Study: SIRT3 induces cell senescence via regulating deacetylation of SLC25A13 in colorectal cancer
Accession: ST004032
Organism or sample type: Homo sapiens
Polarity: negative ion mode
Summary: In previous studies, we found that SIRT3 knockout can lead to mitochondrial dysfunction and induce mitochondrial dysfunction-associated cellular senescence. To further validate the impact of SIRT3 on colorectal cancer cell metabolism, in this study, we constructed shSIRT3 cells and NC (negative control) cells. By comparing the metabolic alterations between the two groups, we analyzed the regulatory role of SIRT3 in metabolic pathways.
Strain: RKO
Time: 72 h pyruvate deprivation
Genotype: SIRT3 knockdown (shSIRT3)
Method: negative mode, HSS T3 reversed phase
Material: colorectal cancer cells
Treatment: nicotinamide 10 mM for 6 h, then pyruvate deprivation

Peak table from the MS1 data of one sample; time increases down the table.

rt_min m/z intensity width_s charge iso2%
3.39 248.0527 1.1e6 23 1 -
3.39 88.0385 1.1e6 21 - -
3.39 841.0633 4.0e5 21 1 61
3.39 370.9928 3.9e5 12 - -
3.41 127.0130 1.6e6 29 - -
3.41 366.9982 4.2e5 14 - -
3.41 461.0633 3.8e5 10 - -
3.41 872.1219 2.4e5 17 - -
3.41 723.0638 2.3e5 13 - -
3.41 238.0239 2.3e5 14 - -
3.41 661.9908 2.0e5 6 - -
3.41 306.0385 1.7e5 21 - -
3.43 424.1345 1.6e6 9 1 -
3.43 325.9955 1.4e6 11 1 30
3.43 196.0599 5.3e5 15 - -
3.43 383.1208 4.9e5 9 - -
3.43 840.0559 3.7e5 7 - -
3.43 212.0549 2.2e5 11 - -
3.44 523.0510 7.5e5 10 1 -
3.44 96.8365 3.9e5 10 - -
3.44 315.9667 3.0e5 12 - -
3.46 84.9493 2.5e5 35 - -
3.46 198.0368 2.1e5 26 - -
3.46 329.9914 1.8e5 10 - -
3.46 365.0458 1.7e5 3 - -
3.48 374.1189 2.1e6 13 1 -
3.48 342.0944 1.8e6 37 1 -
3.48 134.0453 1.5e6 8 - -
3.48 88.0385 1.1e6 7 - -
3.48 707.9977 3.5e5 27 - -
3.48 547.6033 3.2e5 20 - -
3.48 182.0442 2.6e5 10 - -
3.48 229.9357 2.1e5 13 - -
3.48 156.9736 1.7e5 14 - -
3.50 424.5665 1.2e6 48 - -
3.50 78.9571 1.0e6 26 - -
3.50 159.0281 2.0e5 14 - -
3.50 89.0253 1.9e5 15 - -
3.51 129.0174 7.7e5 4 - -
3.53 132.8659 1.5e6 5 - -
